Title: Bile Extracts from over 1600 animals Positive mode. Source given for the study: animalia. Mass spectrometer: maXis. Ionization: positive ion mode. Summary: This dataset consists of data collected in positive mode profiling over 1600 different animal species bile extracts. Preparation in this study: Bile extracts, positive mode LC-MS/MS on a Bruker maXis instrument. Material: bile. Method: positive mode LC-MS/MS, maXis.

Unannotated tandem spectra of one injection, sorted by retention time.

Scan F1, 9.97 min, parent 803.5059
mz|relative abundance [%]
667.523|100
665.508|78
158.968|53
668.515|44
666.513|37
411.279|36
669.532|24
801.660|23
279.231|22
409.271|13
184.070|10
800.601|8
412.272|8
331.210|7

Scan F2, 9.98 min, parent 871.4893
mz|relative abundance [%]
226.954|100
158.969|93
868.654|23
867.650|18
667.495|12
667.536|10
869.659|8
668.551|7
868.582|7
869.608|6
665.510|6
868.522|5
666.515|5
241.072|4

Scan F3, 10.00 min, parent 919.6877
mz|relative abundance [%]
919.688|100
917.630|13
351.110|3
857.610|2
216.925|2
859.643|2
305.104|2
916.648|1
915.750|1
858.586|1
805.485|1
206.902|1
307.255|1
915.682|1

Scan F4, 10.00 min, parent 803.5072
mz|relative abundance [%]
667.527|100
158.967|79
668.538|47
665.509|40
411.283|29
666.498|22
801.581|20
801.674|18
279.238|15
184.079|14
669.529|12
410.266|8
412.270|7
735.514|7

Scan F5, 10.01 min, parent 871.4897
mz|relative abundance [%]
226.954|100
158.966|100
868.644|15
867.650|15
869.672|11
667.520|9
868.566|8
667.418|7
159.000|7
666.505|7
737.542|6
668.516|5
227.951|5
411.267|5

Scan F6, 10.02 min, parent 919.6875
mz|relative abundance [%]
919.685|100
917.631|12
351.100|4
311.104|2
857.614|2
916.632|2
206.896|2
226.941|2
306.110|2
915.639|2
305.116|2
334.099|1
305.224|1
859.615|1

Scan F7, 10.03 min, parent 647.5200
mz|relative abundance [%]
647.522|100
363.250|21
331.228|12
645.463|12
645.506|11
283.121|8
391.281|8
389.225|7
377.249|6
271.954|5
227.155|5

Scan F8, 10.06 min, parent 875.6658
mz|relative abundance [%]
875.659|100
158.968|13
226.950|6
873.567|4
711.565|3
216.927|3
739.559|3
738.518|2
872.624|2
737.566|2
814.621|2
184.025|2
270.966|2
235.078|2

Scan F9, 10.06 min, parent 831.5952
mz|relative abundance [%]
831.597|100
719.477|21
693.540|13
665.505|8
694.547|8
158.968|7
828.554|6
720.452|6
317.232|5
829.562|5
697.537|4
761.608|4
255.127|4
607.333|4

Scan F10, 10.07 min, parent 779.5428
mz|relative abundance [%]
711.553|100
427.282|56
712.550|42
428.283|13
713.540|11
713.577|11
711.401|5
711.350|4
777.587|3

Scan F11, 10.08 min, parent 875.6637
mz|relative abundance [%]
875.661|100
158.969|33
226.955|12
873.637|12
737.575|9
739.570|4
184.881|4
427.287|4
738.582|4
741.598|4
741.537|4
711.498|4
737.498|3
115.081|3

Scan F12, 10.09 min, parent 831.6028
mz|relative abundance [%]
831.595|100
693.544|10
720.465|9
719.469|8
829.589|8
695.568|6
829.645|5
226.952|5
719.396|5
665.522|5
158.962|4
607.356|4
827.605|4
765.603|3

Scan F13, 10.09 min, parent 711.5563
mz|relative abundance [%]
427.279|100
709.539|30
428.275|25
345.236|11
176.152|7
708.521|7
644.444|7
647.490|6
153.057|6
261.151|6
395.180|6
652.252|6

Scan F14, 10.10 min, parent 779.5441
mz|relative abundance [%]
711.552|100
427.281|85
712.561|55
428.283|18
427.222|11
713.545|11
777.567|10
723.528|6
711.368|6
391.290|5
135.004|5
775.540|5
777.469|5
713.493|5

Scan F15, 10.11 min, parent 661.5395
mz|relative abundance [%]
377.264|100
209.114|74
661.549|54
378.273|24
277.180|21
345.236|16
210.121|13
158.965|6
659.531|6
335.260|6
659.462|6
319.299|5
345.197|5
349.234|5

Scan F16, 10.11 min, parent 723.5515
mz|relative abundance [%]
723.557|100
685.439|26
721.538|23
686.417|7
721.476|5
721.608|5
653.504|3
687.277|3
685.318|3
305.096|2

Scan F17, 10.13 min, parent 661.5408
mz|relative abundance [%]
377.266|100
661.537|85
209.119|50
345.237|22
378.266|20
345.211|17
659.492|11
658.579|10
351.236|9
379.264|9
278.180|8
158.971|8
297.117|7
376.245|7

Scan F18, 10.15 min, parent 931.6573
mz|relative abundance [%]
931.654|100
928.700|41
929.683|39
323.114|30
216.928|27
305.105|15
226.955|15
324.121|12
927.650|11
929.615|11
928.556|11
218.915|10
277.104|10
871.644|9

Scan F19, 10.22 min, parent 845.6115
mz|relative abundance [%]
845.610|100
297.099|31
711.549|10
843.655|10
279.071|10
786.588|10
842.646|9
673.462|7
235.098|7
561.338|7
785.563|6
207.099|6
843.609|6
217.089|6

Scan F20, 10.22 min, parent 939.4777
mz|relative abundance [%]
226.953|100
158.968|27
294.938|14
667.511|6
227.945|4
937.687|4
668.534|3
216.924|3

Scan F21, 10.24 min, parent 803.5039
mz|relative abundance [%]
667.527|100
668.529|49
411.280|33
158.968|15
669.533|10
667.418|8
412.289|6

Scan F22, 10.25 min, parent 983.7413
mz|relative abundance [%]
983.742|100
226.954|5
270.973|4
701.465|4
158.971|3
226.923|3
135.014|3
845.671|3
338.340|2
667.534|2
339.328|2
269.984|2
487.253|2
294.944|2

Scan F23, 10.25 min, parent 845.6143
mz|relative abundance [%]
845.615|100
297.098|27
673.456|15
843.657|12
279.091|12
843.610|11
135.008|10
842.629|9
207.104|8
733.495|8
786.591|6
251.091|6
785.569|6
708.554|6

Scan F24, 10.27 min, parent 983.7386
mz|relative abundance [%]
983.743|100
158.970|9
226.955|8
175.960|2
294.941|2
981.743|2
197.976|2
284.261|2
217.014|2
980.777|2
204.994|2
979.695|2
667.521|2
243.964|2

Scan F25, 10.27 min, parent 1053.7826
mz|relative abundance [%]
1053.776|100
226.954|11
309.274|6
158.964|5
1051.823|3
216.922|3
711.555|2
667.549|2
270.978|2
135.009|2
310.287|2
1051.738|2
284.911|2
1050.768|2

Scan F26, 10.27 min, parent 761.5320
mz|relative abundance [%]
693.541|100
694.551|51
411.281|31
412.289|19
759.576|13
695.560|11
694.468|9
226.957|7
695.485|7
118.093|7
305.248|6
504.325|5
694.366|5
693.422|5

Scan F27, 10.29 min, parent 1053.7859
mz|relative abundance [%]
1053.784|100
226.954|11
216.923|4
270.987|3
983.706|2
158.967|2
309.275|2
984.747|2
1050.781|2
1051.785|2
243.932|2
1050.729|2
920.691|2
276.967|1

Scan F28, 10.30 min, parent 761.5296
mz|relative abundance [%]
693.553|100
694.546|47
411.293|42
695.547|17
305.253|16
759.582|14
697.590|12
412.284|9
691.532|7
697.491|7
758.579|6
693.400|6
381.217|5
503.342|5

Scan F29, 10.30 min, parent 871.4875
mz|relative abundance [%]
226.954|100
158.967|59
667.536|15
667.490|9
737.580|6
227.962|6
867.629|5
869.710|5
383.331|5
223.103|4
801.594|4
249.119|4
561.401|4
669.507|4

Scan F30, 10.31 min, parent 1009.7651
mz|relative abundance [%]
1009.758|100
226.953|28
158.969|6
294.944|2
216.927|2
362.930|2
667.515|2
227.938|2
270.961|2
1007.749|2
939.691|2
737.532|1
200.952|1
1007.691|1

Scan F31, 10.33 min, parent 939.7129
mz|relative abundance [%]
939.702|100
226.952|85
158.968|25
667.520|9
294.939|8
937.688|6
374.168|5
392.166|5
227.956|4
159.964|4
768.552|4
880.642|4
158.939|4
303.176|3

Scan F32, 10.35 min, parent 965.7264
mz|relative abundance [%]
965.725|100
226.953|22
294.938|4
158.965|4
309.292|2
693.548|2
827.643|1
159.968|1
310.285|1
311.265|1
829.632|1
227.963|1
962.678|1
362.935|1

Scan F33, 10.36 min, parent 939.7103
mz|relative abundance [%]
226.952|100
939.715|97
158.970|34
667.512|7
294.936|7
828.559|6
200.945|5
227.935|5
937.750|4
374.163|4
375.168|4
404.912|4
668.514|4
295.017|4

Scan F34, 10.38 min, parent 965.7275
mz|relative abundance [%]
965.726|100
226.953|9
158.969|2
831.652|2
309.273|1
310.286|1
963.666|1
827.609|1
294.945|1
216.925|1
963.613|1
963.758|1
828.566|1
829.608|1

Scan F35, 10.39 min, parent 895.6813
mz|relative abundance [%]
895.682|100
226.949|26
158.969|24
827.640|5
362.928|4
829.618|4
893.637|4
828.599|4
827.594|4
825.614|4
425.938|3
218.922|3
271.116|3
200.953|3

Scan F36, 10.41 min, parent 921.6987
mz|relative abundance [%]
921.699|100
226.953|1
919.570|1
919.697|1
917.681|1
919.610|1
919.667|1
242.023|1
176.066|1
919.170|1
270.975|1
174.958|1
917.550|1
213.010|1

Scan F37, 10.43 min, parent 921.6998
mz|relative abundance [%]
921.700|100
486.356|1
918.172|1
575.423|1
918.667|1
919.173|1
919.659|1
917.678|1
226.953|1
294.941|1

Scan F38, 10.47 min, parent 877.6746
mz|relative abundance [%]
877.672|100
216.927|3
739.564|2
875.629|2
270.967|2
737.563|2
226.951|2
738.556|2
739.524|1
875.736|1
738.477|1
175.035|1
219.864|1
267.007|1

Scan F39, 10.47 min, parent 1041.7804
mz|relative abundance [%]
1041.772|100
226.954|30
362.927|15
430.895|10
498.898|9
294.939|8
430.930|7
1037.727|6
702.795|5
1039.768|5
393.203|4
729.444|4
566.893|4
573.355|4

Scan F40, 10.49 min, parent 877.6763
mz|relative abundance [%]
877.674|100
218.923|2
216.922|2
226.957|2
158.972|2
875.665|2
874.673|1
738.576|1
270.975|1
625.382|1
738.528|1
176.070|1
200.957|1
404.907|1

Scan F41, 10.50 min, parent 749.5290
mz|relative abundance [%]
681.539|100
425.305|60
682.550|43
426.309|12
683.555|12
425.240|9
200.948|8
747.515|8
683.487|7
279.216|7
682.374|7
411.263|6
226.955|6
681.403|5

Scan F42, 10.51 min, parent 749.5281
mz|relative abundance [%]
681.539|100
425.298|73
682.546|71
683.547|32
426.308|25
427.313|12
411.282|12
135.010|12
158.964|7
425.213|6
709.368|6
346.993|5
681.399|5
747.595|5

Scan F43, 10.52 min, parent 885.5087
mz|relative abundance [%]
158.966|100
226.955|92
681.545|18
216.924|14
270.986|11
682.502|9
682.545|9
681.430|7
883.687|7
227.956|6
255.118|6
883.638|5
425.297|5
881.637|5

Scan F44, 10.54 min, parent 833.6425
mz|relative abundance [%]
833.652|100
695.550|15
693.551|12
694.554|11
158.971|9
696.535|6
831.607|5
411.276|4
226.940|3
300.984|3
830.688|3
239.097|3
409.265|3
286.966|3

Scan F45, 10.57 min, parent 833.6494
mz|relative abundance [%]
833.646|100
695.564|50
696.572|21
158.968|21
226.957|16
694.529|13
697.573|10
693.554|10
411.292|10
831.655|6
307.261|6
184.082|6
412.266|6
696.477|5

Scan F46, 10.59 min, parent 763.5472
mz|relative abundance [%]
695.557|100
696.568|57
760.586|39
693.549|34
759.568|32
411.286|29
761.562|22
226.955|19
694.532|18
307.263|16
761.513|14
697.552|9
409.269|9
218.915|8

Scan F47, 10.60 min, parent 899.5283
mz|relative abundance [%]
226.953|100
158.970|73
695.560|11
216.926|8
896.666|8
897.678|7
695.604|6
696.565|5
896.747|5
430.925|4
895.663|4
158.909|4
411.216|3
694.493|3

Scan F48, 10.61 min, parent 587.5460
mz|relative abundance [%]
587.548|100
243.998|5

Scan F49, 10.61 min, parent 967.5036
mz|relative abundance [%]
226.954|100
158.967|29
294.940|25
965.730|17
216.925|6
226.903|6
228.953|5
227.955|5
488.852|4
430.920|3

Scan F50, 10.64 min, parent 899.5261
mz|relative abundance [%]
226.954|100
158.966|74
895.684|12
317.254|10
695.559|10
896.639|9
227.958|7
216.923|7
693.552|5
207.138|5
697.562|5
895.596|5
158.927|5
411.301|5

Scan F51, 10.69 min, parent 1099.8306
mz|relative abundance [%]
226.952|100
1099.839|40
294.934|15
158.974|13
362.935|11
362.917|10
430.927|9
420.893|6
227.962|6
488.880|6
1097.797|6
430.888|6
362.889|5
514.194|4

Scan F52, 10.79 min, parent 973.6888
mz|relative abundance [%]
973.696|100
226.954|53
430.908|46
362.926|44
294.935|29
971.741|15
913.657|13
351.107|13
971.695|12
216.925|10
498.899|10
970.711|9
566.889|8
914.687|8

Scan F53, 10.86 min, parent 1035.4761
mz|relative abundance [%]
226.951|100
158.967|14
294.933|13
362.916|12
226.876|6
228.961|5
430.908|3
216.929|3
1033.860|3

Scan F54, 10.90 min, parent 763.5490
mz|relative abundance [%]
695.561|100
696.562|63
411.284|41
412.292|12
697.560|12
696.453|6
226.955|4
307.244|3
158.967|3
270.978|3

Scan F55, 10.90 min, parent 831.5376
mz|relative abundance [%]
695.558|100
696.560|44
411.288|33
158.969|14
412.298|11
697.552|6
412.261|6
226.952|4
695.385|3

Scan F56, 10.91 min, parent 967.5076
mz|relative abundance [%]
226.953|100
158.968|19
294.938|13
695.560|6
227.959|3

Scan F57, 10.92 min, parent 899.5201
mz|relative abundance [%]
226.953|100
158.969|56
695.553|14
411.280|9
696.532|5
226.889|3

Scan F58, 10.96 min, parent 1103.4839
mz|relative abundance [%]
226.952|100
362.926|27
294.938|20
430.912|20
158.965|7
1101.829|5
227.960|4
460.985|3

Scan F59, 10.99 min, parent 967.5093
mz|relative abundance [%]
226.953|100
294.934|34
695.562|10
158.963|8
226.874|4
228.911|4
227.951|4
420.881|3

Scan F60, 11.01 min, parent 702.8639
mz|relative abundance [%]
226.953|100
158.966|24
362.911|12
294.941|8
227.960|7
430.912|5
700.514|4
699.614|3
295.096|3

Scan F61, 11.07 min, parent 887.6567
mz|relative abundance [%]
887.668|100
226.954|12
216.926|10
775.521|8
753.687|6
165.105|5
776.508|4
885.616|4
226.930|4
885.740|4
336.939|4
158.953|4
556.818|4

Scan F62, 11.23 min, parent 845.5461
mz|relative abundance [%]
709.572|100
425.302|40
710.576|38
709.485|14
710.510|12
226.956|11
426.311|9
311.003|8
711.565|8
426.266|8
711.491|7
709.353|6
575.501|6
709.443|6

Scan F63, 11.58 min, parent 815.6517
mz|relative abundance [%]
815.651|100
447.309|54
633.507|19
135.002|18
634.529|17
448.305|15
336.927|15
265.176|14
319.191|14
270.978|11
226.953|10
205.121|9
591.478|9
406.960|8

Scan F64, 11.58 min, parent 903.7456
mz|relative abundance [%]
226.953|100
362.932|29
430.919|20
903.735|19
294.938|15
498.901|10
431.920|6
106.976|6
601.481|6
158.962|5
619.388|5
602.517|4
358.820|4
227.952|4

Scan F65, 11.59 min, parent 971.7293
mz|relative abundance [%]
226.953|100
362.926|42
430.908|34
903.740|30
904.755|21
294.938|16
566.906|16
158.966|15
905.764|7
309.176|7
498.885|7
135.005|7
337.255|7
498.851|6

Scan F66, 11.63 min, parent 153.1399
mz|relative abundance [%]
153.142|100
125.114|15
138.119|9
111.085|7
96.056|6
96.088|5

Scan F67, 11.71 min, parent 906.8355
mz|relative abundance [%]
226.952|100
362.927|37
430.911|24
227.958|12
904.752|12
158.966|9
294.941|8
498.893|8
903.699|8
903.654|7
226.907|6
298.019|5
903.748|4
363.920|4

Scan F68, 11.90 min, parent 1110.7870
mz|relative abundance [%]
226.953|100
430.914|43
158.971|32
362.936|25
498.901|21
566.883|17
294.940|15
566.852|13
702.881|11
634.891|8
226.904|6
431.896|5
770.844|5
487.979|5

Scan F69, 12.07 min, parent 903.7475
mz|relative abundance [%]
226.953|100
362.928|29
430.914|25
158.967|17
498.897|6
226.897|6
294.937|5
270.977|5
362.852|5
566.874|4
903.752|4
634.865|4
363.935|4
623.509|3

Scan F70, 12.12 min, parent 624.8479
mz|relative abundance [%]
622.032|100
226.954|29
216.926|25
623.035|20
200.954|18
540.003|17
218.926|12
158.966|10
621.923|8
413.990|8
287.957|7
352.894|7
558.021|5
336.942|5

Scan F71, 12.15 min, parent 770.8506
mz|relative abundance [%]
226.953|100
158.967|22
362.923|17
430.908|8
294.926|5
227.954|5
227.935|4
216.926|4
243.931|3

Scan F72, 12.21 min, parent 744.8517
mz|relative abundance [%]
200.954|100
336.927|45
226.953|31
158.967|15
404.904|8
184.075|6
338.946|5
216.926|5
270.977|4
498.904|4
472.895|4
135.004|4

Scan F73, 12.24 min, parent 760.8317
mz|relative abundance [%]
226.952|100
200.954|39
216.923|34
336.926|26
158.968|25
362.932|19
184.075|14
404.915|12
218.920|12
352.902|11
472.906|8
540.892|7
294.930|6
540.872|6

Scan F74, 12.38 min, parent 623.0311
mz|relative abundance [%]
623.034|100
540.008|93
477.990|28
558.014|25
475.990|24
393.972|21
413.977|20
455.987|18
455.960|12
415.973|11
289.949|10
331.949|9
353.956|9
351.958|9

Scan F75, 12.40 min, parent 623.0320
mz|relative abundance [%]
540.004|100
623.032|95
477.986|45
558.015|41
393.969|27
415.972|24
475.989|24
331.958|17
413.977|16
455.986|16
351.958|14
541.009|10
539.915|9
287.949|9

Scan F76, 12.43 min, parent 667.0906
mz|relative abundance [%]
622.030|100
623.047|14
623.025|12
621.939|10
540.003|9
184.083|7
477.965|5
558.022|5
441.769|5
362.232|4

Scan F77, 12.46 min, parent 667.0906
mz|relative abundance [%]
622.032|100
623.028|15
540.011|11
477.987|8
621.822|6
539.973|5
621.921|5
393.988|5
143.002|4
558.013|4
126.001|4
357.255|4

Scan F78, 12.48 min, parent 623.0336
mz|relative abundance [%]
623.035|100
540.005|99
477.990|44
558.018|31
455.988|24
475.993|22
393.966|20
413.978|20
415.975|14
541.011|14
331.955|14
351.960|9
269.941|7
289.946|7

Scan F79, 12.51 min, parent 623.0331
mz|relative abundance [%]
540.006|100
623.031|88
477.987|45
558.020|38
455.986|25
393.967|23
475.990|21
331.956|14
415.974|13
413.976|12
541.000|11
351.959|10
353.948|7
457.980|7

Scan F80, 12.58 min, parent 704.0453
mz|relative abundance [%]
644.015|100
645.021|18
644.975|11
602.036|7
643.824|6
159.967|5
133.975|5
249.852|5
225.233|4
205.984|4
331.209|4
643.902|4

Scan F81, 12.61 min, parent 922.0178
mz|relative abundance [%]
922.024|100
301.140|22
622.013|10
621.945|6
911.677|6
302.136|6
443.340|6
772.840|5

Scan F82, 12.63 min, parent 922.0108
mz|relative abundance [%]
922.023|100
301.148|18
301.121|12
790.000|10
739.944|7
301.220|6
644.016|6
714.028|5
729.496|5
144.996|5
299.126|5
242.927|5
558.755|5
799.526|5

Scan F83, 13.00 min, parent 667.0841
mz|relative abundance [%]
622.030|100
623.035|18
540.011|15
623.000|11
621.906|9
415.946|6
354.902|5
475.938|5
602.037|5
539.342|5
264.829|4
513.869|4
311.958|4
438.180|4

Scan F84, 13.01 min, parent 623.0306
mz|relative abundance [%]
540.007|100
623.034|100
477.989|39
558.016|34
475.995|25
393.971|25
455.991|22
415.973|15
413.972|14
331.954|13
351.960|12
541.013|10
289.942|7
457.974|7

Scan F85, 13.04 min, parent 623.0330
mz|relative abundance [%]
623.033|100
540.005|96
477.990|40
558.017|37
393.968|26
475.994|25
455.987|21
415.971|16
413.975|16
541.011|14
331.957|13
351.962|10
289.947|8
353.954|7

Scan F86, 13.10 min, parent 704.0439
mz|relative abundance [%]
644.020|100
643.918|22
645.006|16
602.020|11
643.865|7
644.898|7
98.998|6
622.034|6
417.080|5

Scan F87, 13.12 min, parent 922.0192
mz|relative abundance [%]
922.009|100
301.138|14
302.135|6
301.087|4
662.819|4

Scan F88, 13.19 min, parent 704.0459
mz|relative abundance [%]
644.000|100
645.013|28
643.937|19
602.033|9
191.935|6
371.885|5

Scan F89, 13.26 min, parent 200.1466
mz|relative abundance [%]
170.099|100
200.146|66
171.103|33
176.986|12
194.994|8
143.079|8
172.109|8
157.079|6
170.065|6
153.961|6
115.965|5
132.975|5
155.976|4
150.976|4

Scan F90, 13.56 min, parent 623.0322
mz|relative abundance [%]
540.006|100
623.032|89
477.988|39
558.018|32
393.970|27
475.994|22
413.975|18
455.986|16
415.972|13
331.957|12
541.010|11
351.960|10
289.945|7
478.988|6

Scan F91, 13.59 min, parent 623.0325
mz|relative abundance [%]
540.006|100
623.032|78
477.990|39
558.018|34
393.970|24
475.992|21
455.985|19
413.977|16
415.971|13
331.954|13
541.008|12
351.959|9
289.945|8
457.985|6
